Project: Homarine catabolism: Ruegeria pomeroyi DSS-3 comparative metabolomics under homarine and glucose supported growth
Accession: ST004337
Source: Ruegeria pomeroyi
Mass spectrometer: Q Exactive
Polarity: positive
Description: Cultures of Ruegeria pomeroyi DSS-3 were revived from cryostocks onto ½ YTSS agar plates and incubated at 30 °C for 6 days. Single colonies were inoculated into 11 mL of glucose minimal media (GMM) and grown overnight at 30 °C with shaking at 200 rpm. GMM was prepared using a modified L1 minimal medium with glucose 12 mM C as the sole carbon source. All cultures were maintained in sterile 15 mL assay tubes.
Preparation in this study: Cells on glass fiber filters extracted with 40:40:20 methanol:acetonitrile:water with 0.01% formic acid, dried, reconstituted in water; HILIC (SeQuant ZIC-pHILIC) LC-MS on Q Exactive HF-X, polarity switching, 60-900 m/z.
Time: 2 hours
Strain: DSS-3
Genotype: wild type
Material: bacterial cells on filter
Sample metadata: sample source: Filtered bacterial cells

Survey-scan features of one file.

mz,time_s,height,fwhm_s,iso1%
378.2125,92,8.0e4,16,-
313.1434,92,7.8e4,7,-
263.1277,92,7.4e4,20,-
251.1641,92,7.0e4,11,-
213.1484,92,6.8e4,11,-
504.3368,92,6.7e4,19,-
370.2801,92,6.5e4,15,-
95.0860,92,6.1e4,40,-
308.1855,92,6.0e4,5,-
310.2220,93,1.7e5,18,-
195.1381,93,9.7e4,18,-
384.2588,93,9.1e4,15,-
221.1536,93,8.7e4,16,-
366.2130,93,8.5e4,9,-
354.2123,93,8.0e4,18,-
107.0859,93,7.5e4,16,-
317.1748,93,7.3e4,18,-
275.2007,93,7.2e4,16,-
323.1891,93,5.9e4,12,-
482.2230,93,5.8e4,18,-
219.1379,93,5.7e4,15,-
223.1692,93,5.5e4,13,-
273.1484,93,5.2e4,20,-
360.1650,93,4.5e4,7,-
158.1540,94,1.6e5,15,-
249.1696,94,1.4e5,14,-
327.1415,94,1.3e5,12,-
289.2009,94,1.2e5,20,-
163.0754,94,1.2e5,18,-
239.1279,94,1.1e5,19,-
363.2128,94,8.2e4,12,-
123.0807,94,7.4e4,21,-
398.2388,94,7.0e4,14,-
181.1223,94,6.9e4,11,-
412.1814,94,6.7e4,15,-
239.1642,94,6.7e4,14,-
226.8729,94,5.5e4,5,-
171.1380,94,5.4e4,15,-
267.1954,94,5.4e4,6,-
380.2279,94,5.3e4,16,-
310.1649,94,5.2e4,16,-
233.1535,94,5.1e4,6,-
253.1798,94,4.8e4,19,-
294.1415,94,4.7e4,7,-
177.0547,95,1.8e5,18,-
332.2219,95,9.1e4,24,-
312.1654,95,9.0e4,11,-
430.3009,95,8.8e4,17,-
442.2286,95,6.8e4,20,-
360.2383,95,6.4e4,13,-
444.2801,95,6.3e4,12,-
284.1858,95,6.2e4,8,-
472.3123,95,6.1e4,15,-
412.2544,95,5.9e4,11,-
346.2224,96,1.2e5,15,-
209.1537,96,7.8e4,24,-
205.1224,96,6.9e4,9,-
225.1485,96,6.6e4,9,-
231.1590,96,6.5e4,17,-
461.2784,96,6.3e4,13,-
259.1476,96,6.1e4,15,-
368.2279,96,5.3e4,7,-
153.0911,96,5.0e4,16,-
119.0859,96,4.9e4,10,-
422.2391,96,4.7e4,8,-
197.1537,96,4.0e4,8,-
266.1961,97,1.2e5,14,-
211.1693,97,7.9e4,16,-
274.1649,97,7.7e4,14,-
202.1438,97,6.4e4,13,-
414.2691,97,5.9e4,19,-
241.1070,97,5.5e4,7,-
192.1383,97,5.2e4,6,-
121.1014,97,5.1e4,25,-
259.1176,97,5.0e4,17,-
424.1817,97,4.7e4,21,-
214.1802,97,4.7e4,23,-
231.1223,97,4.4e4,13,-
502.3846,97,4.0e4,12,-
380.2059,97,3.6e4,6,-
230.1750,98,1.6e5,15,-
84.0643,98,1.5e5,160,-
115.0757,98,1.4e5,17,-
354.1761,98,1.3e5,27,-
380.1915,98,1.1e5,24,-
276.1443,98,1.0e5,14,-
222.1433,98,9.6e4,10,-
386.2747,98,8.9e4,13,-
109.1016,98,8.6e4,20,-
207.1592,98,8.4e4,6,-
490.3217,98,7.6e4,17,-
350.1812,98,7.6e4,16,-
164.1364,98,7.5e4,11,-
305.1592,98,6.3e4,14,-
534.3488,98,6.0e4,13,-
313.1788,98,4.5e4,11,-
412.2179,98,3.8e4,8,-
370.2073,98,1.7e5,11,-
97.0765,98,1.7e5,5,-
296.2067,98,1.6e5,15,-
